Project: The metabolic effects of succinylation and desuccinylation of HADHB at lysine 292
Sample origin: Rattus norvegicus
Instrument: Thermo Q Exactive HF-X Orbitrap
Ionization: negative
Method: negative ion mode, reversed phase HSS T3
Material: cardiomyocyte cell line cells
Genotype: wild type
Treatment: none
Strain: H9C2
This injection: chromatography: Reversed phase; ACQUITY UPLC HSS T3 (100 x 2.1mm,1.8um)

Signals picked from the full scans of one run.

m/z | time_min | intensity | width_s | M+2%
95.0239 | 6.15 | 5.6e5 | 4 | -
102.0550 | 6.15 | 5.5e5 | 7 | -
794.5479 | 6.16 | 1.2e6 | 8 | -
309.2054 | 6.16 | 7.6e5 | 15 | -
738.5363 | 6.16 | 7.5e5 | 9 | -
674.5172 | 6.16 | 6.3e5 | 8 | -
622.3075 | 6.16 | 5.3e5 | 9 | -
234.9756 | 6.18 | 1.3e6 | 13 | -
409.2357 | 6.18 | 7.8e5 | 12 | -
763.5215 | 6.18 | 6.1e5 | 14 | -
285.1704 | 6.18 | 6.0e5 | 4 | -
917.4787 | 6.18 | 4.9e5 | 9 | -
323.1489 | 6.19 | 1.4e6 | 4 | -
847.6308 | 6.19 | 1.3e6 | 4 | -
298.1659 | 6.19 | 1.3e6 | 4 | -
467.1665 | 6.19 | 1.2e6 | 6 | -
185.0812 | 6.19 | 1.0e6 | 17 | -
864.5709 | 6.19 | 9.2e5 | 4 | -
739.5392 | 6.19 | 8.3e5 | 17 | -
698.5155 | 6.19 | 8.1e5 | 6 | -
173.1170 | 6.19 | 7.3e5 | 13 | -
747.5818 | 6.19 | 5.4e5 | 8 | -
209.1539 | 6.20 | 3.3e6 | 6 | -
777.5621 | 6.20 | 1.1e6 | 10 | -
771.5223 | 6.20 | 8.9e5 | 8 | -
527.2997 | 6.20 | 8.9e5 | 10 | -
522.2345 | 6.20 | 7.2e5 | 7 | -
475.1916 | 6.20 | 7.0e5 | 8 | -
191.1065 | 6.21 | 3.6e6 | 8 | -
473.2198 | 6.21 | 2.9e6 | 4 | -
805.5756 | 6.21 | 1.4e6 | 7 | -
289.0718 | 6.21 | 1.1e6 | 4 | -
252.1683 | 6.21 | 1.1e6 | 13 | -
351.1826 | 6.21 | 1.0e6 | 7 | -
764.5985 | 6.21 | 1.0e6 | 9 | -
233.1033 | 6.23 | 2.3e6 | 5 | -
293.1237 | 6.23 | 1.4e6 | 4 | -
223.1691 | 6.23 | 9.4e5 | 3 | -
436.2843 | 6.23 | 7.8e5 | 19 | -
779.5678 | 6.23 | 6.8e5 | 4 | -
502.2901 | 6.23 | 6.1e5 | 9 | -
113.0594 | 6.23 | 5.2e5 | 7 | -
395.2430 | 6.24 | 3.0e6 | 5 | -
526.2979 | 6.24 | 2.9e6 | 23 | -
300.0259 | 6.24 | 2.2e6 | 5 | -
301.0235 | 6.24 | 1.2e6 | 3 | -
219.1387 | 6.24 | 1.1e6 | 8 | -
331.1430 | 6.24 | 1.1e6 | 13 | -
339.2179 | 6.24 | 1.1e6 | 5 | -
272.1684 | 6.24 | 8.8e5 | 10 | -
461.6817 | 6.24 | 6.9e5 | 9 | -
112.9982 | 6.24 | 6.6e5 | 16 | -
225.1123 | 6.24 | 6.2e5 | 8 | -
516.2709 | 6.24 | 5.6e5 | 5 | -
669.3288 | 6.24 | 5.0e5 | 4 | -
766.5402 | 6.25 | 2.6e6 | 12 | -
208.0606 | 6.25 | 1.6e6 | 4 | -
202.0084 | 6.25 | 1.2e6 | 6 | -
333.1192 | 6.25 | 6.8e5 | 8 | -
200.0107 | 6.26 | 3.7e6 | 7 | -
301.1592 | 6.26 | 3.1e6 | 6 | -
210.0761 | 6.26 | 9.7e5 | 6 | -
253.0915 | 6.26 | 4.7e5 | 5 | -
307.1550 | 6.28 | 4.5e6 | 5 | -
279.1592 | 6.28 | 3.1e6 | 5 | -
778.5629 | 6.28 | 2.1e6 | 30 | -
283.1906 | 6.28 | 2.0e6 | 25 | -
373.0437 | 6.28 | 2.0e6 | 14 | -
299.1854 | 6.28 | 1.8e6 | 10 | -
601.3217 | 6.28 | 1.2e6 | 10 | -
203.1429 | 6.28 | 9.8e5 | 4 | -
717.5246 | 6.28 | 8.1e5 | 15 | -
297.1707 | 6.28 | 6.5e5 | 3 | -
127.0752 | 6.28 | 6.4e5 | 8 | -
119.0380 | 6.28 | 5.8e5 | 14 | -
180.9882 | 6.28 | 5.5e5 | 12 | -
155.0338 | 6.28 | 4.5e5 | 6 | -
309.1703 | 6.29 | 5.0e6 | 7 | -
247.1699 | 6.29 | 3.6e6 | 7 | -
223.1331 | 6.29 | 3.5e6 | 6 | -
263.1643 | 6.29 | 1.8e6 | 4 | -
273.1281 | 6.29 | 1.4e6 | 16 | -
209.1179 | 6.29 | 1.4e6 | 11 | -
224.1653 | 6.29 | 1.2e6 | 4 | -
807.6183 | 6.29 | 9.9e5 | 3 | -
201.9565 | 6.29 | 9.4e5 | 16 | -
253.0746 | 6.29 | 9.3e5 | 5 | -
277.0901 | 6.29 | 7.7e5 | 7 | -
892.6075 | 6.29 | 5.6e5 | 8 | -
146.0362 | 6.29 | 4.6e5 | 4 | -
315.2535 | 6.30 | 4.6e6 | 13 | -
789.6077 | 6.30 | 2.7e6 | 22 | -
394.3042 | 6.30 | 2.4e6 | 4 | -
867.5947 | 6.30 | 1.5e6 | 23 | -
768.5402 | 6.30 | 1.0e6 | 8 | -
431.2849 | 6.30 | 1.0e6 | 4 | -
427.2140 | 6.30 | 6.5e5 | 4 | -
733.5521 | 6.30 | 5.7e5 | 7 | -
462.2996 | 6.30 | 5.6e5 | 4 | -
251.1642 | 6.31 | 5.8e6 | 14 | -
